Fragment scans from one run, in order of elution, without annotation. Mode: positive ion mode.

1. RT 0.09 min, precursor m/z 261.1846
strong (>30%): 149.024 261.184
medium (5-30%): 116.054
weak (<5%): 105.910 177.165 201.111 217.160

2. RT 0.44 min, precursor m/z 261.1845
strong (>30%): 149.023 261.185
weak (<5%): 97.066 128.625

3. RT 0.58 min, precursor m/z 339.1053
strong (>30%): 339.105
medium (5-30%): 85.030 120.082 166.088 261.135
weak (<5%): 97.029 123.045 136.077 143.072 182.083

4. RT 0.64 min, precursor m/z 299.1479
strong (>30%): 299.151
medium (5-30%): 85.030 87.045 95.051 99.046 151.039 167.072 169.052 181.052
weak (<5%): 191.025

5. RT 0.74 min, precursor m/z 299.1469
strong (>30%): 299.146
medium (5-30%): 87.046 167.073 181.052
weak (<5%): 95.050 99.045 137.061 151.040 241.108 255.057

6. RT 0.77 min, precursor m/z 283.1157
strong (>30%): 283.115
medium (5-30%): 89.061 95.050 99.046 133.088 152.059 167.072 187.030 239.152 253.088

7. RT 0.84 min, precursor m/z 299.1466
strong (>30%): 299.146
medium (5-30%): 167.073 187.031 281.140
weak (<5%): 87.045 109.066 173.014 241.108 255.056 273.067

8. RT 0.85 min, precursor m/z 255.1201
strong (>30%): 255.120
medium (5-30%): 84.961 89.061 95.051 99.045 133.087 187.008 193.098 215.061 239.152

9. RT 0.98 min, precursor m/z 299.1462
strong (>30%): 299.146
medium (5-30%): 125.098 171.086 180.093 217.078 241.109 281.141
weak (<5%): 107.087 206.072 281.109

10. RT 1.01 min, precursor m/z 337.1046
strong (>30%): 107.087 125.098 206.096 215.040 216.048 267.071 321.116
medium (5-30%): 177.053 192.078 213.025

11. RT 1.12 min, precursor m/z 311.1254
strong (>30%): 216.054
medium (5-30%): 84.960 114.092 188.060 198.047 217.058 234.065
weak (<5%): 181.086 195.073 267.056

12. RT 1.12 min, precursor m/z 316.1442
strong (>30%): 149.060 203.059 221.070
medium (5-30%): 84.961 105.035 114.093 128.987 146.998 150.065 216.054

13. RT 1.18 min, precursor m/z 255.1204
strong (>30%): 255.120
medium (5-30%): 84.961 95.051 99.045 109.066 111.082 123.082 141.092 223.096 237.115

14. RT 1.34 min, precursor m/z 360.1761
strong (>30%): 102.092
medium (5-30%): 85.029 123.118 137.061 140.048 163.078 181.052
weak (<5%): 84.082 338.858 356.870

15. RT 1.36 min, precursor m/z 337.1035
strong (>30%): 139.040 184.172
medium (5-30%): 95.050 123.045 167.071 206.059 266.715 281.104

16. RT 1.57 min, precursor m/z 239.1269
strong (>30%): 89.061 95.051 99.044 105.034 109.065 111.081 139.039 163.075 181.086 239.125

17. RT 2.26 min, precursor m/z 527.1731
strong (>30%): 317.084 527.173
medium (5-30%): 137.061 163.078 233.082 267.156 283.156 317.138 318.089
weak (<5%): 181.052

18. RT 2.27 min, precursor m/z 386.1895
strong (>30%): 254.150
medium (5-30%): 136.050 236.139 255.153
weak (<5%): 86.097 112.051 123.044 151.039 206.128 251.125

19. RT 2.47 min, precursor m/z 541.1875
strong (>30%): 181.049
medium (5-30%): 182.053 219.101 220.105 289.106
weak (<5%): 181.088 189.091 199.060 209.081 307.117

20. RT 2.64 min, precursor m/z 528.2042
strong (>30%): 181.049
medium (5-30%): 182.053 199.060 325.091 343.102
weak (<5%): 81.034 109.029 140.047 155.070 344.105

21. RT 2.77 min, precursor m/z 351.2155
strong (>30%): 351.220
medium (5-30%): 99.044 109.065 123.081 125.096 167.109 183.101 236.143 293.179 333.211

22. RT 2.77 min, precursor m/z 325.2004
strong (>30%): 325.197
medium (5-30%): 95.050 95.087 99.044 107.086 109.065 123.081 125.096 137.060 163.075

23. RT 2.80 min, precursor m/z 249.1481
strong (>30%): 189.127 191.106 231.138 249.151
medium (5-30%): 99.044 107.086 109.065 123.081 131.087 149.096

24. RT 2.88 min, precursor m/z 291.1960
strong (>30%): 95.086 99.044 107.086 109.065 123.081 125.098 127.112 139.041 163.114 291.200

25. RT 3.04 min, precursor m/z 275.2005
strong (>30%): 95.086 99.044 107.086 109.102 119.086 123.081 135.081 135.117 147.117 149.096

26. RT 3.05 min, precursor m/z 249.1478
strong (>30%): 249.150
medium (5-30%): 85.065 93.070 107.086 109.065 123.081 131.087 145.101 173.096 191.107

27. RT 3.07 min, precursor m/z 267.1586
strong (>30%): 99.044 109.066 123.081 191.107 209.117 249.152 267.161
medium (5-30%): 107.086 183.101 231.138

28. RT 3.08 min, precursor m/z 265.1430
strong (>30%): 95.050 99.044 109.065 123.081 249.152 265.142
medium (5-30%): 149.096 231.137 233.115 247.132

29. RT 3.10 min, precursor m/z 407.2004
strong (>30%): 407.202
medium (5-30%): 95.051 97.065 99.044 107.086 109.065 123.081 125.098 251.129 389.200

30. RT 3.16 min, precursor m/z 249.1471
strong (>30%): 249.150
medium (5-30%): 85.065 93.070 99.044 107.086 109.065 123.081 133.103 145.101 175.112

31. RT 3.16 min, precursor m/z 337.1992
strong (>30%): 337.198
medium (5-30%): 95.050 99.045 109.065 123.081 125.096 135.080 149.096 153.093
weak (<5%): 95.086

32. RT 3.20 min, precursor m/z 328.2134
strong (>30%): 81.070 93.070 95.086 99.044 107.086 109.065 123.081 125.096 127.075 137.060

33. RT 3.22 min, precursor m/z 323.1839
strong (>30%): 323.183
medium (5-30%): 95.086 99.044 107.086 109.065 123.081 135.080 153.093 181.050 305.174

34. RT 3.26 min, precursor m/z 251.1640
strong (>30%): 85.065 93.070 99.044 107.086 123.081 125.098 133.101 169.122 175.111 251.168

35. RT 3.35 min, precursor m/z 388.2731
strong (>30%): 99.044 107.086 109.065 125.096 137.060 143.108 167.070 177.055 181.049 291.195

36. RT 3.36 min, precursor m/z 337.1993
strong (>30%): 337.198
medium (5-30%): 95.050 95.086 99.045 107.086 109.065 123.082 125.098 135.081 153.091

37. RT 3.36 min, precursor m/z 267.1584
strong (>30%): 81.070 95.086 99.044 107.086 121.101 123.081 135.080 209.117 249.148 267.157

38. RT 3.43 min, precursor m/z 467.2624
strong (>30%): 467.260
medium (5-30%): 95.086 99.045 107.087 109.065 123.081 125.096 251.125 351.183 449.252

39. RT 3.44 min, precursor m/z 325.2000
strong (>30%): 83.050 95.086 99.044 107.086 109.065 123.081 125.096 127.112 183.102 267.159

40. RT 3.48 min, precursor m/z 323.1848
strong (>30%): 99.045 107.086 109.066 135.081 323.183
medium (5-30%): 83.050 95.050 95.086 123.081 125.096

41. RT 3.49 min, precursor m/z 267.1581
strong (>30%): 93.070 95.086 99.044 107.086 121.101 123.081 181.125 209.117 249.148 267.162

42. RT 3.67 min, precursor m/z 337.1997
strong (>30%): 337.198
medium (5-30%): 81.071 93.070 95.050 95.086 99.044 107.086 109.065 123.081 125.096

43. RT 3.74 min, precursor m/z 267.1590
strong (>30%): 81.070 93.070 95.086 99.044 107.086 123.082 165.130 209.117 249.148 267.162

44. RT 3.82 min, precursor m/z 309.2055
strong (>30%): 99.044 99.081 107.086 109.102 123.081 125.096 127.112 149.096 291.195 309.210

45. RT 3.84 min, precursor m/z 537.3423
strong (>30%): 537.342
weak (<5%): 93.070 95.086 97.065 107.086 109.066 123.081 125.098 137.060 519.335

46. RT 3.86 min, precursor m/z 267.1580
strong (>30%): 267.156
medium (5-30%): 81.070 85.065 95.086 99.044 107.086 121.101 123.081 209.117 249.148

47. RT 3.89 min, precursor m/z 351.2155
strong (>30%): 351.214
medium (5-30%): 85.065 93.070 95.086 99.044 107.086 109.065 123.081 125.098 333.211

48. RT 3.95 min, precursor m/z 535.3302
strong (>30%): 535.328
medium (5-30%): 107.086 125.096 137.060 309.167 419.243
weak (<5%): 251.125 335.186 477.287 517.320

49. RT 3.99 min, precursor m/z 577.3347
strong (>30%): 577.335
medium (5-30%): 83.050 97.065 99.045 107.086 109.065 123.081 125.096 139.075 141.091

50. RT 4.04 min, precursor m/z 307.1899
strong (>30%): 81.071 95.050 95.086 99.044 107.086 109.065 123.081 221.117 291.200 307.194

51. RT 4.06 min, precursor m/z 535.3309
strong (>30%): 535.328
medium (5-30%): 107.086 125.096 137.060 335.181 401.218 477.284
weak (<5%): 99.044 123.081 517.318

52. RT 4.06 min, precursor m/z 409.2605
strong (>30%): 95.086 99.045 101.060 107.086 109.065 109.101 123.081 125.096 127.112 409.264

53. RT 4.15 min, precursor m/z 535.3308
strong (>30%): 535.328
medium (5-30%): 95.086 107.086 109.065 123.081 125.096 137.060 335.182 419.241 477.285

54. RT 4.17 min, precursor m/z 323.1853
strong (>30%): 93.070 95.086 99.044 99.081 107.087 109.101 123.081 149.060 153.093 323.188

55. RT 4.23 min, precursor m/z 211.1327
strong (>30%): 99.044 105.034 111.044 149.060 193.122 211.136
medium (5-30%): 83.050 83.086 95.086 153.091

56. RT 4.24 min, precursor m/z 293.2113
strong (>30%): 93.070 95.050 95.086 107.086 127.112 149.096 151.112 177.055 275.200 293.216

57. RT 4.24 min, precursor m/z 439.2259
strong (>30%): 439.228
medium (5-30%): 95.050 95.086 99.046 107.086 109.066 109.101 125.096 211.094 227.131

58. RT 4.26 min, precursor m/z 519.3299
strong (>30%): 519.336
medium (5-30%): 93.070 95.050 95.086 99.044 107.086 109.101 125.096 149.096
weak (<5%): 119.086

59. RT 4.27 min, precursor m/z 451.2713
strong (>30%): 451.269
medium (5-30%): 93.070 95.086 99.044 107.086 109.101 115.076 123.081 125.096 227.127

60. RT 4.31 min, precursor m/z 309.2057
strong (>30%): 81.071 95.086 99.044 107.087 109.101 123.080 125.096 127.112 291.194 309.209

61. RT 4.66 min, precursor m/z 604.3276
strong (>30%): 97.103 123.082 125.098 189.116 213.116 227.132 569.311
medium (5-30%): 95.087 383.215 399.211

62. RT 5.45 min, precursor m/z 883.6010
strong (>30%): 883.596
weak (<5%): 81.071 93.071 95.051 95.086 107.086 109.103 125.098 149.098 227.131

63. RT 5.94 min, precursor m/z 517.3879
strong (>30%): 392.374
medium (5-30%): 89.060 95.087 227.131 313.274 347.314 391.342 393.377 436.399 483.368

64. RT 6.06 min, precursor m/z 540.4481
strong (>30%): 89.061 133.088
medium (5-30%): 83.087 85.103 97.103 151.100 177.115 327.201 414.329 523.421

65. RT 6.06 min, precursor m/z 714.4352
strong (>30%): 589.428 590.432
medium (5-30%): 633.455 634.458
weak (<5%): 85.077 227.131 589.298 589.340 591.435 635.460

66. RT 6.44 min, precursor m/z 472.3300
strong (>30%): 89.060 133.088 151.098 375.347
medium (5-30%): 85.077 85.103 133.078 152.103 376.356
weak (<5%): 361.158

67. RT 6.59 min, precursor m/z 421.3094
strong (>30%): 421.310
medium (5-30%): 365.247 366.250
weak (<5%): 89.061 127.113 133.088 149.025 180.992 309.184 357.214

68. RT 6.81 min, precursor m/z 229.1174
strong (>30%): 147.068 148.089 187.098 188.094 188.108
medium (5-30%): 106.041 110.072 149.084 161.082 189.115

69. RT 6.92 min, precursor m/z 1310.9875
strong (>30%): 115.113 117.091 173.156
medium (5-30%): 101.097 115.076 174.159 860.809 1118.683
weak (<5%): 175.135 328.655

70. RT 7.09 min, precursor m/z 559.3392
strong (>30%): 222.965 279.027
medium (5-30%): 204.957 280.030 281.028 335.089
weak (<5%): 127.023 128.925 149.098 223.971

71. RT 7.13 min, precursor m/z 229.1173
strong (>30%): 147.068 187.098 188.108
medium (5-30%): 106.040 147.081 148.089 149.084 161.082 188.094 189.114

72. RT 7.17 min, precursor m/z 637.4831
strong (>30%): 233.189 349.223 619.473 620.475
medium (5-30%): 177.129 293.157 295.174 563.416 564.423 581.427

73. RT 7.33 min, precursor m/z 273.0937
strong (>30%): 273.094
medium (5-30%): 150.105 165.011 174.009 230.143
weak (<5%): 124.088 148.088 176.009 232.072 233.078

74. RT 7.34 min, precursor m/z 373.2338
strong (>30%): 90.977 327.227
medium (5-30%): 328.236 373.239
weak (<5%): 152.155 153.152 163.051 328.201

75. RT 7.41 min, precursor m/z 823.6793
strong (>30%): 823.678
medium (5-30%): 95.086 121.102 569.460
weak (<5%): 81.071 117.092 135.117 166.021 697.750

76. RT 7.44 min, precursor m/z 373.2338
strong (>30%): 90.977 327.227
medium (5-30%): 327.192 328.230 373.238
weak (<5%): 80.949 105.945 208.877

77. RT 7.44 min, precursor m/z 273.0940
strong (>30%): 273.094
medium (5-30%): 150.104 233.079
weak (<5%): 110.073 136.088 146.999 149.084 165.010 230.143 232.071

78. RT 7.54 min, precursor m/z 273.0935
strong (>30%): 97.077 110.072 124.088 149.084 150.104 151.099 163.099 165.010 174.011 233.079

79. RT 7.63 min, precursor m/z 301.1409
strong (>30%): 240.236
medium (5-30%): 90.978 107.023 110.073 112.088 151.100 153.115 205.986 218.107 219.138

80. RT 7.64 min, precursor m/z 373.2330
strong (>30%): 90.977 327.227
medium (5-30%): 328.231 373.237
weak (<5%): 203.842 316.946 344.374

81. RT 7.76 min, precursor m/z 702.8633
strong (>30%): 90.977 158.964 226.951
medium (5-30%): 294.938 362.926
weak (<5%): 159.967 227.955 228.955 363.928 430.913

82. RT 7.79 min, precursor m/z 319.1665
strong (>30%): 184.889 319.166
medium (5-30%): 252.876
weak (<5%): 90.977 149.073 182.897 213.117 237.116 274.859 278.144

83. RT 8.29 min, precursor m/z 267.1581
strong (>30%): 216.891 234.905 244.886 267.157
medium (5-30%): 84.961 99.045 209.120 220.909 245.891 249.150

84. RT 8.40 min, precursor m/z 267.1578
strong (>30%): 216.891 234.901 244.886 267.157
medium (5-30%): 95.087 99.045 107.087 217.892 243.892 249.151

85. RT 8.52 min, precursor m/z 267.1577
strong (>30%): 216.894 234.902 244.886 267.157
medium (5-30%): 84.961 95.087 99.045 209.119 231.141 245.888

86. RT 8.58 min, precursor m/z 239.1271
strong (>30%): 89.061 105.034 163.075 194.943 195.123 217.959
medium (5-30%): 84.961 95.087 216.893 239.129

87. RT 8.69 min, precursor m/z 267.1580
strong (>30%): 216.891 234.905 244.886 267.156
medium (5-30%): 81.071 99.046 197.015 209.118 220.909 249.152

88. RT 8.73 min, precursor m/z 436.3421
strong (>30%): 149.023
medium (5-30%): 150.028 167.036
weak (<5%): 110.902 135.874 167.024 182.891 189.908 377.316 424.257

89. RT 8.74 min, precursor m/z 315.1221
strong (>30%): 149.060
medium (5-30%): 105.035 150.065
weak (<5%): 106.038 228.967

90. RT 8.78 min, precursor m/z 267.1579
strong (>30%): 216.891 244.886 267.157
medium (5-30%): 81.071 95.087 99.046 109.066 191.108 209.120 234.905

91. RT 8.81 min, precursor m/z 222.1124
strong (>30%): 113.964 119.051 149.023 155.975 156.983 159.969 177.956 178.123 200.972 222.116

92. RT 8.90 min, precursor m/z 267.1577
strong (>30%): 216.891 234.905 244.886 267.161
medium (5-30%): 81.071 95.087 99.045 209.120 220.908 249.151

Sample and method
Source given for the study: Bike
Acquired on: Q Exactive
Preparation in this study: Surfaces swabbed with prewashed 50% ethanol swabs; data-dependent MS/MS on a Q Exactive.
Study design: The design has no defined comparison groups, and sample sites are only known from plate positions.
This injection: extract: 50% ethanol swab; setting: bike and helmet surfaces; material: swab of bike, helmet or lock surface
Dataset: Wide MS Course Human Habitat Group 1
